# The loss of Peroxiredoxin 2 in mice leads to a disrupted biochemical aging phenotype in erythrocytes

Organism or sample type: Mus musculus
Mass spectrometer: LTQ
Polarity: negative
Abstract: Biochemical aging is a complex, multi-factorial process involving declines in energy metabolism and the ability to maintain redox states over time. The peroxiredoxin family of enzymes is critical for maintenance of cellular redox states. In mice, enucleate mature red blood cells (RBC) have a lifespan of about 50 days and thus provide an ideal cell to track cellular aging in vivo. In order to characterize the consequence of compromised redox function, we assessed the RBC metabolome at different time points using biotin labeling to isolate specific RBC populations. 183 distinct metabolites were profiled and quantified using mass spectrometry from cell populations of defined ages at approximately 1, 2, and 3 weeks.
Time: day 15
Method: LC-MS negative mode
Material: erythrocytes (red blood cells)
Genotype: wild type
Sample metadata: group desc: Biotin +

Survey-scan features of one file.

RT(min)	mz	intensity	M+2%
5.64	469.0	2.7e4	-
5.64	372.8	2.4e4	-
5.64	283.3	6.9e6	2
5.64	566.8	3.8e5	6
5.64	328.9	1.3e5	-
5.64	810.1	2.0e4	-
5.64	343.3	1.6e4	-
5.64	392.9	1.5e4	-
5.64	470.0	1.5e4	-
5.65	381.2	1.7e4	-
5.65	162.2	1.5e4	-
5.66	349.4	2.0e4	-
5.66	793.6	1.9e4	-
5.66	407.5	1.6e4	-
5.67	517.5	1.9e4	-
5.68	309.3	2.1e4	-
5.68	441.4	1.9e4	-
5.68	860.3	1.7e4	-
5.70	496.9	6.0e4	-
5.70	453.3	5.3e4	10
5.70	528.4	3.5e4	-
5.70	496.2	2.9e4	-
5.70	469.2	2.2e4	-
5.71	809.1	4.5e4	-
5.71	332.4	4.2e4	-
5.71	514.4	3.1e4	-
5.71	794.1	5.4e4	-
5.72	738.5	2.0e4	-
5.73	855.9	5.2e4	-
5.73	347.4	2.7e4	-
5.73	334.6	2.6e4	9
5.73	219.2	1.8e5	4
5.73	808.1	9.6e4	-
5.73	842.1	3.5e4	-
5.73	355.2	3.0e4	-
5.73	478.4	2.2e4	-
5.73	637.5	1.8e4	-
5.74	339.4	2.2e4	-
5.74	855.5	2.0e4	-
5.75	874.6	5.0e4	-
5.75	528.3	2.7e4	-
5.75	402.3	2.1e4	-
5.75	838.4	1.5e4	-
5.75	776.4	2.9e4	-
5.76	297.4	4.5e4	-
5.76	256.4	4.0e4	-
5.76	447.5	2.5e4	-
5.76	399.3	1.7e4	-
5.76	198.1	4.7e4	-
5.76	857.2	3.2e4	-
5.76	293.3	3.2e4	-
5.77	417.4	1.5e4	-
5.78	445.4	1.3e5	-
5.78	106.4	4.9e4	-
5.78	245.3	2.9e4	-
5.79	807.6	5.4e4	-
5.79	842.1	2.5e4	-
5.79	329.2	2.0e4	-
5.79	747.4	1.6e4	-
5.79	398.7	1.6e4	-
5.79	443.3	1.9e4	-
5.81	478.3	6.3e4	-
5.81	779.2	2.9e4	-
5.81	858.1	2.5e4	-
5.81	776.5	7.7e4	-
5.81	789.5	3.4e4	-
5.81	788.5	2.5e4	-
5.81	528.4	2.1e4	-
5.82	331.3	1.5e5	-
5.82	710.9	6.8e4	12
5.82	233.3	1.7e4	-
5.82	856.2	6.9e4	-
5.83	861.0	1.9e4	-
5.83	167.2	1.7e4	-
5.84	777.1	1.8e5	-
5.84	373.1	1.9e4	-
5.84	873.0	1.9e4	-
5.84	763.1	8.6e4	11
5.84	346.4	7.6e4	-
5.84	350.6	7.0e4	13
5.84	593.9	2.6e4	-
5.84	349.6	2.1e4	-
5.85	774.8	2.2e4	-
5.87	536.5	2.8e4	-
5.87	766.5	2.6e4	-
5.87	773.7	2.1e4	-
5.87	404.4	3.4e4	-
5.88	373.6	1.6e4	-
5.89	862.2	2.0e4	-
5.89	311.4	1.2e5	11
5.89	807.4	1.7e4	-
5.90	636.7	1.6e4	-
5.91	330.5	1.5e4	-
5.92	846.3	1.9e4	-
5.92	876.6	1.7e4	-
5.93	106.3	4.5e4	-
5.93	836.5	2.7e4	-
5.93	859.8	2.6e4	-
5.93	835.7	1.9e4	-
5.94	559.5	4.2e4	-
